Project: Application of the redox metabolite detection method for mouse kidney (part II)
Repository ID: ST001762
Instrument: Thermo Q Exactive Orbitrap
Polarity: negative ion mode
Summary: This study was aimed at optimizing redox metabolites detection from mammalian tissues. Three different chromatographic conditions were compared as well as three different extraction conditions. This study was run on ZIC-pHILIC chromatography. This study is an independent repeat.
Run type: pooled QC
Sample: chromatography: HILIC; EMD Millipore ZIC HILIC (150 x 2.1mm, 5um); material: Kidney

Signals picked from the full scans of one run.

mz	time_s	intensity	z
162.041	504	1.0e5	-
208.010	504	1.0e5	-
229.997	504	1.0e5	-
404.023	504	8.5e4	-
232.094	504	7.7e4	-
156.943	504	7.5e4	-
116.035	504	7.5e4	-
99.009	505	5.4e5	-
172.958	505	2.6e5	-
163.062	505	1.5e5	-
243.046	505	1.4e5	-
290.088	505	1.3e5	-
371.020	505	1.2e5	-
83.014	505	1.2e5	-
116.072	505	9.3e4	-
289.141	506	9.1e4	1
320.092	507	2.6e5	-
135.945	507	1.2e5	-
74.994	507	8.4e4	-
320.063	507	8.2e4	-
151.004	508	1.1e5	-
166.999	508	1.0e5	-
107.050	508	8.1e4	-
210.983	508	7.8e4	-
96.985	508	7.5e4	-
113.024	510	8.7e5	-
169.014	510	3.6e5	-
369.121	510	3.6e5	1
284.125	510	2.3e5	-
297.883	510	2.3e5	-
305.052	510	1.9e5	-
376.137	510	1.8e5	1
152.981	510	1.1e5	-
175.044	510	9.4e4	-
348.057	510	8.1e4	-
275.054	510	8.0e4	-
93.035	511	1.7e5	-
236.005	511	1.3e5	-
368.125	511	1.0e5	-
159.066	511	9.5e4	-
87.009	513	8.0e5	-
347.026	513	2.8e5	-
83.013	513	2.0e5	-
198.088	513	1.1e5	-
368.158	513	7.8e4	-
206.031	514	5.1e5	-
112.988	514	3.7e5	-
295.885	514	2.8e5	-
128.997	514	1.2e5	-
176.057	514	1.0e5	-
118.015	514	9.7e4	-
317.063	514	9.3e4	-
254.015	515	7.6e5	-
111.009	516	7.4e5	-
99.009	516	6.5e5	-
142.999	516	4.8e5	-
203.104	516	3.6e5	-
191.067	516	1.6e5	-
201.052	516	1.5e5	-
174.013	516	1.4e5	-
315.094	516	1.2e5	-
155.108	516	1.0e5	-
332.012	516	9.2e4	-
195.042	516	9.2e4	-
168.013	516	9.1e4	-
257.982	517	4.8e5	-
353.073	517	3.5e5	1
116.960	517	2.1e5	-
335.043	517	1.6e5	-
269.014	517	1.3e5	-
102.056	517	1.0e5	-
182.964	517	9.3e4	-
384.989	517	9.0e4	-
375.078	517	8.6e4	-
185.155	517	8.5e4	-
187.022	517	8.3e4	-
294.179	517	7.6e4	-
194.991	517	7.5e4	-
91.022	519	8.1e5	-
308.099	519	6.6e5	1
141.980	519	5.9e5	-
387.079	519	4.6e5	-
310.078	519	3.2e5	-
141.017	519	2.9e5	-
146.046	519	2.8e5	-
83.014	519	2.0e5	-
463.094	519	1.7e5	-
140.984	519	1.5e5	-
119.054	519	9.1e4	-
323.079	520	4.5e5	1
111.009	520	7.4e5	-
189.088	520	5.1e5	-
357.068	520	4.5e5	-
318.131	520	3.6e5	1
149.046	520	2.7e5	-
242.052	520	2.4e5	-
193.072	520	2.1e5	-
153.017	520	2.1e5	-
292.067	520	1.8e5	-
299.025	520	1.7e5	-
167.045	520	1.7e5	-
322.083	520	1.5e5	-
241.145	520	1.1e5	-
361.008	520	9.9e4	-
118.041	520	8.6e4	-
255.019	520	7.5e4	-
547.168	521	1.9e5	-
298.115	522	9.1e5	1
366.109	522	6.0e5	-
283.030	522	4.0e5	-
382.104	522	2.7e5	-
103.999	522	2.1e5	-
384.051	522	1.8e5	-
177.041	522	1.2e5	-
282.034	522	1.1e5	-
130.999	522	1.1e5	-
123.061	522	1.0e5	-
397.080	522	1.0e5	1
378.085	522	9.5e4	-
213.002	522	8.9e4	-
370.100	522	8.3e4	-
399.096	522	8.1e4	-
383.101	523	9.4e5	1
353.054	523	6.7e5	1
383.986	523	4.1e5	-
219.070	523	3.6e5	-
334.126	523	2.3e5	1
353.993	523	1.5e5	-
74.025	523	1.1e5	-
346.090	523	1.1e5	-
182.010	523	9.6e4	-
187.061	523	8.1e4	-
343.042	523	7.9e4	-
348.026	523	7.9e4	-
352.094	524	3.4e5	-
166.044	525	7.4e5	-
359.120	525	3.6e5	-
686.103	525	2.2e5	-
610.611	525	1.9e5	2
401.058	525	1.8e5	-
176.044	525	1.8e5	-
125.024	525	1.7e5	-
333.047	525	1.5e5	-
265.148	525	1.2e5	-
406.737	525	1.1e5	3
421.587	525	1.0e5	-
381.032	525	8.5e4	-
380.048	525	8.2e4	-
395.064	526	9.3e4	-
143.035	526	8.6e5	-
124.007	526	6.5e5	-
362.078	526	5.1e5	-
378.073	526	3.1e5	-
245.013	526	2.9e5	-
465.028	526	2.5e5	-
148.033	526	2.2e5	-
288.120	526	2.0e5	1
339.074	526	1.2e5	-
310.724	526	1.1e5	-
369.085	526	9.1e4	-
349.059	527	6.6e5	-
163.073	527	3.3e5	-
196.984	527	2.1e5	-
321.046	527	2.0e5	1
224.083	527	1.1e5	-
144.111	527	1.1e5	-
78.958	527	1.0e5	-
224.065	527	9.1e4	-
305.064	527	9.0e4	-
191.039	527	8.1e4	-
216.051	527	7.8e4	-
310.126	529	8.1e5	1
339.057	529	6.9e5	1
311.062	529	3.4e5	-
332.057	529	2.5e5	2
319.048	529	2.1e5	-
114.028	529	1.6e5	-
90.028	529	1.4e5	-
229.959	529	1.3e5	-
259.105	529	1.2e5	-
283.114	529	9.0e4	-
234.008	529	7.5e4	-
375.038	530	6.8e5	1
365.052	530	2.9e5	-
333.077	530	2.3e5	-
328.077	530	2.1e5	-
382.063	530	1.8e5	-
229.084	530	1.4e5	-
350.062	530	1.3e5	-
334.076	530	1.2e5	-
229.988	530	1.2e5	-
588.176	530	1.2e5	-
273.092	530	9.9e4	-
286.105	530	9.5e4	-
324.058	530	7.7e4	-
366.068	532	1.5e5	-
152.044	532	2.2e5	-
286.919	532	1.6e5	-
238.020	532	1.2e5	-
447.139	532	1.1e5	-
278.002	532	1.0e5	-
227.052	532	1.0e5	-
250.145	532	9.4e4	-
376.138	532	9.1e4	-
228.064	532	8.5e4	-
85.030	533	7.7e5	-
112.988	533	6.8e5	-
411.165	533	3.3e5	-
448.123	533	2.7e5	-
295.032	533	1.5e5	-
253.217	533	1.4e5	-
304.079	533	1.4e5	-
192.023	535	8.9e5	-
165.019	535	6.6e5	-
316.117	535	6.6e5	1
192.988	535	5.5e5	-
318.077	535	3.7e5	-
227.993	535	3.0e5	-
263.070	535	2.0e5	-
243.083	535	1.9e5	-
395.036	535	1.6e5	-
296.025	535	1.4e5	-
644.271	535	1.3e5	-
234.158	535	1.2e5	-
430.113	536	6.1e5	-
189.004	536	4.8e5	-
513.198	536	4.0e5	1
302.136	536	3.8e5	-
278.999	536	3.4e5	-
253.002	536	2.3e5	-
607.153	536	1.7e5	-
258.038	536	1.4e5	-
431.120	537	4.4e5	-
346.127	537	2.9e5	-
318.080	537	1.7e5	-
241.072	538	9.2e5	-
689.234	538	8.1e5	1
245.114	538	8.0e5	-
76.970	538	5.7e5	-
83.014	538	5.5e5	-
442.125	538	5.2e5	-
283.264	538	2.3e5	-
418.149	538	2.3e5	-
292.072	538	2.1e5	-
630.144	538	1.8e5	-
181.027	539	8.6e5	-
865.268	539	7.0e5	-
814.250	539	7.0e5	-
125.001	539	6.9e5	-
369.056	539	4.8e5	-
404.114	539	4.5e5	1
168.082	539	4.3e5	-
485.184	539	2.8e5	-
526.119	539	2.2e5	-
575.200	539	2.1e5	-
175.053	541	6.3e5	-
302.101	541	4.9e5	-
281.248	541	4.4e5	-
386.122	541	3.7e5	-
638.215	541	3.6e5	1
233.155	541	3.4e5	-
261.150	541	3.1e5	-
253.002	541	3.1e5	-
610.168	541	2.6e5	-
349.064	541	2.4e5	-
99.009	542	9.2e5	-
538.083	542	2.6e5	-
227.201	542	2.4e5	-
346.074	543	1.5e5	-
779.196	543	8.2e5	-
682.161	543	5.0e5	-
353.096	543	4.8e5	-
86.001	543	3.7e5	-
383.116	543	3.6e5	-
604.162	545	6.1e5	-
368.038	545	4.1e5	-
473.066	545	3.6e5	-
544.070	545	3.3e5	-
337.996	545	2.6e5	-
506.125	546	7.1e5	1
521.080	546	7.9e4	-
211.001	546	8.7e5	-
365.036	546	8.1e5	-
187.008	546	7.5e5	-
250.025	546	5.4e5	-
316.035	546	4.8e5	-
694.127	546	4.8e5	-
253.002	546	2.7e5	-
339.057	548	8.6e5	-
230.020	548	5.7e5	-
721.103	548	5.6e5	-
201.021	548	4.3e5	-
493.053	548	4.3e5	-
393.049	548	3.5e5	-
304.071	548	3.4e5	-
678.139	549	1.0e5	1
631.143	549	5.0e5	-
596.086	549	4.0e5	-
349.042	549	3.8e5	-
281.248	549	3.2e5	-
283.264	549	2.2e5	-
300.022	550	1.3e5	-
351.034	550	1.3e5	-
364.042	551	3.1e5	-
500.054	552	2.7e5	-
425.055	552	2.7e5	-
354.064	552	2.7e5	-
624.068	552	2.2e5	-
402.165	552	2.2e5	-
249.150	552	2.0e5	-
437.020	552	1.9e5	-
665.071	552	1.9e5	-
411.983	552	1.6e5	-
138.020	554	2.5e5	-
143.035	554	2.3e5	-
300.057	554	2.0e5	-
391.033	554	1.6e5	-
501.047	554	1.5e5	-
254.034	554	1.5e5	-
396.999	554	1.5e5	-
337.042	554	1.4e5	-
229.976	555	7.1e5	-
125.004	555	7.0e5	-
164.000	555	3.9e5	-
407.013	555	3.5e5	-
278.999	555	3.5e5	-
227.202	555	3.3e5	-
88.004	555	2.8e5	-
253.217	555	1.6e5	-
303.047	555	1.4e5	-
299.032	555	1.2e5	-
286.978	555	1.2e5	-
259.008	555	1.1e5	-
174.998	557	4.0e5	-
386.066	557	3.2e5	-
521.034	557	2.2e5	-
465.028	557	1.9e5	-
146.059	557	1.9e5	-
665.111	557	1.9e5	-
305.064	557	1.8e5	-
273.000	557	1.2e5	-
72.993	557	1.1e5	-
543.062	557	9.1e4	-
460.080	557	9.0e4	-
339.057	558	3.6e5	1
316.991	558	2.3e5	-
319.048	558	1.3e5	-
311.062	558	9.5e4	-
127.051	558	8.7e5	-
124.001	558	7.0e5	-
182.009	558	5.0e5	-
117.019	558	4.2e5	-
130.015	558	3.5e5	-
476.093	558	1.1e5	-
273.092	558	1.0e5	-
73.569	559	5.7e5	-
108.012	559	5.4e5	-
73.568	559	3.4e5	-
542.059	559	2.9e5	-
121.041	559	2.7e5	-
558.065	559	1.9e5	-
299.100	559	1.9e5	-
265.020	559	1.8e5	-
694.132	559	1.8e5	-
102.020	559	1.4e5	-
364.089	559	1.3e5	-
292.059	559	1.0e5	-
376.042	559	1.0e5	-
408.013	559	1.0e5	-
210.034	559	9.2e4	-
309.047	559	8.0e4	-
320.065	559	8.0e4	-
343.076	559	7.6e4	-
684.088	561	1.9e5	-
379.069	561	6.8e5	1
188.056	561	6.2e5	-
167.044	561	2.7e5	-
378.073	561	1.8e5	-
275.125	561	1.8e5	-
562.037	561	1.5e5	-
123.902	561	1.5e5	-
261.073	561	1.3e5	-
305.051	561	1.2e5	-
458.082	561	1.2e5	-
337.078	561	1.0e5	-
182.964	561	9.8e4	-
234.158	561	9.1e4	-
340.561	561	9.0e4	2
321.014	561	8.9e4	-
394.965	562	5.9e5	-
286.060	562	1.7e5	-
265.083	562	8.7e4	-
272.089	562	9.4e5	-
251.052	562	3.5e5	-
340.126	562	1.8e5	1
166.054	562	1.5e5	-
809.101	562	1.5e5	-
113.036	562	1.4e5	-
311.169	562	1.1e5	-
346.560	562	8.5e4	-
